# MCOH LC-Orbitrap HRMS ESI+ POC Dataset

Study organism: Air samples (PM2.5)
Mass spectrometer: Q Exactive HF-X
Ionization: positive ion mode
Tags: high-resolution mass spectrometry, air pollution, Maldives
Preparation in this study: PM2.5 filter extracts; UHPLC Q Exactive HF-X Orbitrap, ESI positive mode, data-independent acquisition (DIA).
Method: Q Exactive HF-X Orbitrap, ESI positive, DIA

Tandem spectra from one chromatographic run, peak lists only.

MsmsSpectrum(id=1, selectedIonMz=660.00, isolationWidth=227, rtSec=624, masses=[55.055,83.093,100.116,101.118,111.044,128.071,139.087,182.154,209.165,210.149], heights=[11,14,100,6,12,12,7,47,22,33])

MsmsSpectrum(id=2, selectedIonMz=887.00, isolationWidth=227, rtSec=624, masses=[100.116,182.154,209.165,210.149,211.153,226.192,227.176,228.160,326.281,336.229], heights=[47,15,70,100,13,14,9,14,16,18])

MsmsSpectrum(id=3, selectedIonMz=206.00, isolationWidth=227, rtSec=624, masses=[51.023,53.039,55.055,65.039,79.059,91.060,95.054,100.116,105.046,141.001], heights=[14,16,25,13,13,19,38,100,13,19])

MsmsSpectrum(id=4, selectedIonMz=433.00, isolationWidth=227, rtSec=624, masses=[55.055,82.073,83.057,83.093,100.116,111.044,182.154,210.149,227.176,343.307], heights=[100,12,12,28,88,15,20,31,13,12])

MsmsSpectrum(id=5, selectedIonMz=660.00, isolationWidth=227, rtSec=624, masses=[55.055,83.093,100.116,101.118,111.044,128.071,139.087,182.154,209.165,210.149], heights=[11,15,100,7,12,13,7,48,22,32])

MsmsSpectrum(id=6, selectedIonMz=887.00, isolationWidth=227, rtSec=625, masses=[100.116,182.154,209.165,210.149,211.153,226.192,228.160,326.281,336.229,453.342], heights=[45,16,68,100,13,13,13,16,17,10])

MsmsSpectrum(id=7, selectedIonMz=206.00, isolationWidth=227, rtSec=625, masses=[51.023,53.039,55.055,65.039,77.041,79.059,91.060,95.054,100.116,141.001], heights=[13,15,23,12,12,12,20,35,100,18])

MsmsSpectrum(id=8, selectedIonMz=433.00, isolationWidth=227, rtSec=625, masses=[55.055,82.073,83.057,83.093,100.116,111.044,182.154,210.149,227.176,343.307], heights=[100,12,12,27,86,14,18,27,12,9])

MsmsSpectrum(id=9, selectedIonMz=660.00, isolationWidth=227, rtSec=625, masses=[55.055,83.093,100.116,101.118,111.044,128.071,139.087,182.154,209.165,210.149], heights=[11,14,100,7,12,12,7,48,21,33])

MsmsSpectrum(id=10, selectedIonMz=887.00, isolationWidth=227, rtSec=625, masses=[100.116,164.921,182.154,209.165,210.149,211.153,226.192,228.160,326.281,336.229], heights=[45,9,15,68,100,13,12,14,15,16])

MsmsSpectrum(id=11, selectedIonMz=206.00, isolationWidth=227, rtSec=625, masses=[51.023,53.039,55.055,65.039,77.041,79.059,91.060,95.054,100.116,141.001], heights=[12,15,22,12,11,12,19,32,100,15])

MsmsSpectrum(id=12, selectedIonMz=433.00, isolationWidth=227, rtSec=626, masses=[55.055,82.073,83.057,83.093,100.116,111.044,182.154,210.149,227.176,343.307], heights=[100,11,12,27,86,16,19,32,13,14])
